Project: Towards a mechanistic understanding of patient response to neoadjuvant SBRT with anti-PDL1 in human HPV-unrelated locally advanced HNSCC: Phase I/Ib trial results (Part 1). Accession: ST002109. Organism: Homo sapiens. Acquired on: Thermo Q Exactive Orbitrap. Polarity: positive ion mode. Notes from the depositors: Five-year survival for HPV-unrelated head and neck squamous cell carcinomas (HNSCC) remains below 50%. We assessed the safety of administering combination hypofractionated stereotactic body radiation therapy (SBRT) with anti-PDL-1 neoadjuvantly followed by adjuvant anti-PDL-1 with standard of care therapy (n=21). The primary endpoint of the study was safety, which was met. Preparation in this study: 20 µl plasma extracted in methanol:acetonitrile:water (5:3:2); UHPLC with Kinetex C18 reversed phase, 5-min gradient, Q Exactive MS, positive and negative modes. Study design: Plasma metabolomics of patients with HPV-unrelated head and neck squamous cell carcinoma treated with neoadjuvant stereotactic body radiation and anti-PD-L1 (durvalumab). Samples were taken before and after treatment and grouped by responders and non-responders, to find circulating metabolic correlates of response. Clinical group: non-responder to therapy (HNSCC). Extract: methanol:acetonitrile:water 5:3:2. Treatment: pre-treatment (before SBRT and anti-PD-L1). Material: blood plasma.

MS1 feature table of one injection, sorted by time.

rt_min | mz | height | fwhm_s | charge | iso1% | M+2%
0.57 | 263.926 | 2.5e5 | 1 | - | - | -
0.57 | 158.012 | 2.5e5 | 2 | - | - | -
0.57 | 193.002 | 2.3e5 | 2 | - | - | -
0.57 | 136.008 | 2.2e5 | 3 | - | - | -
0.57 | 107.001 | 2.1e5 | 1 | - | - | -
0.57 | 204.989 | 2.1e5 | 2 | - | - | -
0.57 | 145.497 | 1.9e5 | 2 | - | - | -
0.57 | 174.025 | 1.9e5 | 2 | - | - | -
0.57 | 85.516 | 1.7e5 | 2 | - | - | -
0.57 | 105.025 | 1.7e5 | 2 | - | - | -
0.57 | 340.997 | 1.6e5 | 2 | - | - | -
0.57 | 71.532 | 1.6e5 | 2 | - | - | -
0.57 | 193.028 | 1.6e5 | 3 | - | - | -
0.57 | 88.991 | 1.4e5 | 2 | - | - | -
0.58 | 124.544 | 3.1e5 | 2 | - | - | -
0.58 | 106.964 | 3.1e5 | 2 | - | - | -
0.58 | 67.511 | 3.1e5 | 2 | - | - | -
0.58 | 396.885 | 2.9e5 | 1 | - | - | -
0.58 | 88.526 | 2.9e5 | 2 | - | - | -
0.58 | 103.532 | 2.8e5 | 2 | - | - | -
0.58 | 115.087 | 2.8e5 | 2 | - | - | -
0.58 | 309.130 | 2.8e5 | 5 | - | - | -
0.58 | 134.012 | 2.7e5 | 2 | - | - | -
0.58 | 92.025 | 2.6e5 | 2 | - | - | -
0.58 | 88.953 | 2.6e5 | 1 | - | - | -
0.58 | 532.860 | 2.6e5 | 1 | - | - | -
0.58 | 79.517 | 2.6e5 | 2 | - | - | -
0.58 | 140.002 | 2.5e5 | 2 | - | - | -
0.58 | 74.976 | 2.5e5 | 2 | - | - | -
0.58 | 175.003 | 2.5e5 | 2 | - | - | -
0.58 | 190.002 | 2.4e5 | 2 | - | - | -
0.58 | 177.518 | 2.4e5 | 2 | - | - | -
0.58 | 410.950 | 2.4e5 | 2 | - | - | -
0.58 | 88.521 | 2.3e5 | 1 | - | - | -
0.58 | 181.028 | 2.3e5 | 3 | - | - | -
0.58 | 284.938 | 2.2e5 | 2 | - | - | -
0.58 | 170.009 | 2.1e5 | 2 | - | - | -
0.58 | 106.992 | 2.1e5 | 2 | - | - | -
0.58 | 90.020 | 1.9e5 | 3 | - | - | -
0.58 | 437.911 | 1.7e5 | 1 | - | - | -
0.58 | 134.992 | 1.5e5 | 1 | - | - | -
0.58 | 196.973 | 1.4e5 | 2 | - | - | -
0.58 | 300.915 | 3.1e5 | 1 | - | - | -
0.58 | 231.065 | 1.8e5 | 2 | - | - | -
0.58 | 113.529 | 1.8e5 | 3 | - | - | -
0.58 | 100.530 | 1.4e5 | 3 | - | - | -
0.59 | 502.841 | 2.8e5 | 1 | - | - | -
0.59 | 332.948 | 2.5e5 | 1 | - | - | -
0.59 | 301.141 | 2.1e5 | 5 | - | - | -
0.59 | 238.000 | 1.5e5 | 1 | - | - | -
0.60 | 261.961 | 2.8e5 | 2 | - | - | -
0.60 | 559.131 | 2.8e5 | 4 | - | - | -
0.60 | 161.128 | 2.5e5 | 4 | - | - | -
0.60 | 155.079 | 2.1e5 | 3 | - | - | -
0.60 | 456.844 | 2.0e5 | 2 | - | - | -
0.60 | 274.942 | 1.9e5 | 2 | - | - | -
0.60 | 292.914 | 1.8e5 | 2 | - | - | -
0.60 | 524.832 | 1.7e5 | 1 | - | - | -
0.60 | 306.893 | 1.7e5 | 1 | - | - | -
0.60 | 353.048 | 1.1e5 | 2 | - | - | -
0.60 | 592.819 | 1.0e5 | 1 | - | - | -
0.60 | 649.123 | 3.2e5 | 4 | 1 | 49 | 38
0.60 | 968.794 | 2.7e5 | 1 | - | - | -
0.60 | 715.827 | 2.7e5 | 1 | - | - | -
0.60 | 809.821 | 2.6e5 | 1 | - | - | -
0.60 | 775.827 | 2.5e5 | 1 | - | - | -
0.60 | 612.881 | 2.4e5 | 1 | - | - | -
0.60 | 749.821 | 2.4e5 | 1 | - | - | -
0.60 | 916.782 | 2.3e5 | 2 | - | - | -
0.60 | 680.868 | 2.2e5 | 1 | - | - | -
0.60 | 313.035 | 2.2e5 | 2 | - | - | -
0.60 | 337.074 | 1.8e5 | 4 | - | - | -
0.60 | 851.802 | 1.8e5 | 2 | - | - | -
0.60 | 132.987 | 1.7e5 | 3 | - | - | -
0.60 | 665.860 | 1.7e5 | 1 | - | - | -
0.60 | 911.802 | 1.7e5 | 1 | - | - | -
0.60 | 634.150 | 1.4e5 | 4 | - | - | -
0.60 | 757.808 | 1.1e5 | 1 | - | - | -
0.60 | 859.788 | 9.5e4 | 1 | - | - | -
0.61 | 207.050 | 2.0e5 | 2 | - | - | -
0.61 | 343.025 | 1.6e5 | 2 | - | - | -
0.61 | 542.927 | 1.1e5 | 2 | - | - | -
0.61 | 245.048 | 8.7e4 | 2 | - | - | -
0.61 | 956.792 | 3.1e5 | 1 | - | - | -
0.61 | 668.868 | 3.0e5 | 2 | - | - | -
0.61 | 914.811 | 2.9e5 | 1 | - | - | -
0.61 | 964.779 | 2.6e5 | 1 | - | - | -
0.61 | 804.842 | 2.5e5 | 2 | - | - | -
0.61 | 185.042 | 2.4e5 | 5 | - | - | -
0.61 | 608.868 | 2.3e5 | 1 | - | - | -
0.61 | 501.086 | 2.3e5 | 4 | - | - | -
0.61 | 188.176 | 2.3e5 | 3 | - | - | -
0.61 | 485.112 | 2.3e5 | 5 | - | - | -
0.61 | 787.325 | 2.1e5 | 1 | - | - | -
0.61 | 616.855 | 1.9e5 | 1 | - | - | -
0.61 | 411.093 | 1.9e5 | 4 | - | - | -
0.61 | 948.805 | 1.8e5 | 2 | - | - | -
0.61 | 954.745 | 1.8e5 | 1 | - | - | -
0.61 | 821.319 | 1.8e5 | 1 | 2 | 101 | -
0.61 | 474.939 | 1.8e5 | 2 | - | - | -
